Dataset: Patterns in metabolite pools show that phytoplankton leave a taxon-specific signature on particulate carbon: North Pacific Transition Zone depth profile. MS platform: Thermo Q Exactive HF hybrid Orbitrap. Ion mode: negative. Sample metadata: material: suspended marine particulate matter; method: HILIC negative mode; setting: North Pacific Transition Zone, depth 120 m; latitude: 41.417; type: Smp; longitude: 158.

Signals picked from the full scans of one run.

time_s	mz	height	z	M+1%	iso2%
617	163.062	5.9e4	-	-	-
617	306.001	5.3e4	-	-	-
617	156.912	4.9e4	-	-	-
617	60.957	3.9e4	-	-	-
617	147.067	3.5e4	-	-	-
618	60.983	2.0e5	-	-	-
618	116.024	4.4e4	-	-	-
618	99.008	2.9e4	-	-	-
619	105.045	3.8e4	-	-	-
620	113.923	3.8e5	-	-	-
620	339.981	9.9e4	-	-	-
620	341.978	8.3e4	-	-	-
621	98.973	3.3e5	-	-	-
621	250.050	6.9e4	-	-	-
621	343.975	4.3e4	-	-	-
622	82.971	1.5e5	-	-	-
624	126.903	2.1e5	-	-	-
624	217.048	6.3e4	-	-	-
624	142.916	3.6e4	-	-	-
624	135.894	3.6e4	-	-	-
624	108.901	3.3e4	-	-	-
624	289.070	3.3e4	-	-	-
624	144.056	3.3e4	-	-	-
625	162.893	3.5e4	-	-	-
625	120.900	3.5e4	-	-	-
625	94.924	4.5e5	-	-	-
625	96.921	8.6e4	-	-	-
625	65.013	5.4e4	-	-	-
625	125.035	3.7e4	-	-	-
625	128.932	3.0e4	-	-	-
626	233.155	2.6e4	-	-	-
626	192.874	2.0e4	-	-	-
627	90.009	4.4e4	-	-	-
627	97.019	3.7e4	-	-	-
628	80.974	2.6e5	-	-	-
628	141.918	3.0e4	-	-	-
629	60.870	7.9e4	-	-	-
630	60.983	1.1e5	-	-	-
630	66.009	7.9e4	-	-	-
631	169.098	3.5e4	-	-	-
631	103.998	2.2e4	-	-	-
632	111.019	3.3e4	-	-	-
633	123.948	3.6e5	-	-	-
633	187.061	2.6e4	-	-	-
633	160.896	2.6e4	-	-	-
633	108.019	2.0e4	-	-	-
634	61.003	2.2e4	-	-	-
634	99.008	2.1e4	-	-	-
635	154.915	4.0e4	-	-	-
635	150.067	2.5e4	-	-	-
635	426.989	1.8e4	-	-	-
636	117.018	3.2e4	-	-	-
636	97.215	2.9e4	-	-	-
636	131.275	2.1e4	-	-	-
638	259.937	2.6e4	-	-	-
638	150.860	2.1e4	-	-	-
639	116.917	8.1e4	-	-	-
639	94.994	3.8e4	-	-	-
639	802.006	2.6e4	-	-	-
640	61.001	7.6e4	-	-	-
640	403.945	2.4e4	-	-	-
640	319.242	2.0e4	-	-	-
641	207.846	3.3e4	-	-	-
641	131.998	3.1e4	-	-	-
642	215.033	2.2e5	-	-	-
642	127.897	1.0e5	-	-	-
642	96.921	7.8e4	-	-	-
642	167.013	3.9e4	-	-	-
642	197.068	2.2e4	-	-	-
642	464.487	1.8e4	-	-	-
643	217.030	7.4e4	-	-	-
643	210.840	3.7e4	-	-	-
643	225.813	2.7e4	-	-	-
643	144.991	1.8e4	-	-	-
643	182.943	1.7e4	-	-	-
644	106.922	3.4e5	-	-	-
644	205.849	2.9e4	-	-	-
644	284.956	2.7e4	-	-	-
644	160.896	2.3e4	-	-	-
645	145.051	7.2e4	-	-	-
645	468.981	5.9e4	-	-	-
645	90.009	2.5e4	-	-	-
646	541.497	8.0e4	-	-	-
646	131.035	5.2e4	-	-	-
646	122.035	4.4e4	-	-	-
646	759.501	4.2e4	-	-	-
646	128.932	3.4e4	-	-	-
646	65.013	3.4e4	-	-	-
646	254.971	3.4e4	-	-	-
646	148.856	2.6e4	-	-	-
646	147.067	2.2e4	-	-	-
646	481.989	2.0e4	-	-	-
646	334.476	1.8e4	-	-	-
647	94.994	2.6e4	-	-	-
647	84.990	2.3e4	-	-	-
647	462.492	2.3e4	-	-	-
647	95.985	2.3e4	-	-	-
648	180.946	7.5e4	-	-	-
648	95.024	3.0e4	-	-	-
648	121.051	2.6e4	-	-	-
648	82.029	2.0e4	-	-	-
648	758.502	4.8e4	-	-	-
648	467.983	4.3e4	-	-	-
648	110.035	3.5e4	-	-	-
648	651.497	3.5e4	-	-	-
648	160.028	2.4e4	-	-	-
649	460.993	4.2e5	-	-	-
649	125.899	2.8e5	-	-	-
649	517.990	2.7e5	-	-	-
649	623.997	2.3e5	-	-	-
649	597.496	2.1e5	-	-	-
649	596.497	2.0e5	-	-	-
649	595.499	2.0e5	-	-	-
649	622.000	1.9e5	-	-	-
649	624.996	1.5e5	-	-	-
649	458.996	1.2e5	-	-	-
649	625.995	1.1e5	-	-	-
649	514.995	1.0e5	-	-	-
649	544.493	9.7e4	-	-	-
649	567.999	7.3e4	-	-	-
649	784.006	6.9e4	-	-	-
649	757.504	5.7e4	-	-	-
649	675.004	5.3e4	-	-	-
649	572.991	5.2e4	-	-	-
649	676.002	5.1e4	-	-	-
649	754.510	3.2e4	-	-	-
649	647.503	2.7e4	-	-	-
649	69.008	2.5e4	-	-	-
649	235.947	2.0e4	-	-	-
649	172.028	1.7e4	-	-	-
650	299.986	3.8e5	-	-	-
650	490.490	2.7e5	-	-	-
650	252.974	1.7e5	-	-	-
650	178.949	1.7e5	-	-	-
650	176.952	1.2e5	-	-	-
650	307.974	7.6e4	-	-	-
650	649.499	5.9e4	-	-	-
650	567.000	4.9e4	-	-	-
650	677.999	4.5e4	-	-	-
650	702.504	3.8e4	-	-	-
650	521.985	3.5e4	-	-	-
650	679.995	3.3e4	-	-	-
650	247.981	2.4e4	-	-	-
651	304.978	7.1e4	-	-	-
651	233.950	5.7e4	-	-	-
651	356.484	3.1e4	-	-	-
652	331.481	4.0e5	-	-	-
652	382.487	2.9e5	-	-	-
652	622.999	2.0e5	-	-	-
652	594.500	1.2e5	-	-	-
652	569.996	1.2e5	-	-	-
652	570.994	1.1e5	-	-	-
652	599.493	1.1e5	-	-	-
652	621.002	1.1e5	-	-	-
652	545.491	8.5e4	-	-	-
652	626.993	8.0e4	-	-	-
652	593.502	7.2e4	-	-	-
652	571.992	7.1e4	-	-	-
652	620.003	6.8e4	-	-	-
652	842.001	6.5e4	-	-	-
652	703.503	5.8e4	-	-	-
652	329.982	5.6e4	-	-	-
652	756.505	4.8e4	-	-	-
652	729.005	4.7e4	-	-	-
652	403.945	4.4e4	-	-	-
652	540.498	4.3e4	-	-	-
652	404.943	3.8e4	-	-	-
652	705.500	3.6e4	-	-	-
653	410.985	1.9e5	-	-	-
653	130.956	1.7e5	-	-	-
653	492.488	1.3e5	-	-	-
653	568.997	9.5e4	-	-	-
653	803.339	6.4e4	-	-	-
653	132.953	5.3e4	-	-	-
653	210.932	4.4e4	-	-	-
653	699.328	3.7e4	-	-	-
653	234.899	3.0e4	-	-	-
654	127.943	2.7e5	-	-	-
654	381.488	1.8e5	-	-	-
654	146.966	1.4e5	-	-	-
654	208.935	1.4e5	-	-	-
654	678.998	7.9e4	-	-	-
654	232.925	7.3e4	-	-	-
654	286.913	7.2e4	-	-	-
654	440.483	4.1e4	-	-	-
654	639.669	4.0e4	-	-	-
654	238.893	3.9e4	-	-	-
654	549.332	3.5e4	-	-	-
654	390.987	3.4e4	-	-	-
654	680.330	3.4e4	-	-	-
654	463.489	3.0e4	-	-	-
654	72.930	2.1e4	-	-	-
655	500.989	1.9e5	-	-	-
655	444.657	1.4e5	-	-	-
655	675.670	8.4e4	-	-	-
655	82.953	8.3e4	-	-	-
655	277.479	8.0e4	-	-	-
655	587.329	6.2e4	-	-	-
655	656.670	4.3e4	-	-	-
655	747.674	4.0e4	-	-	-
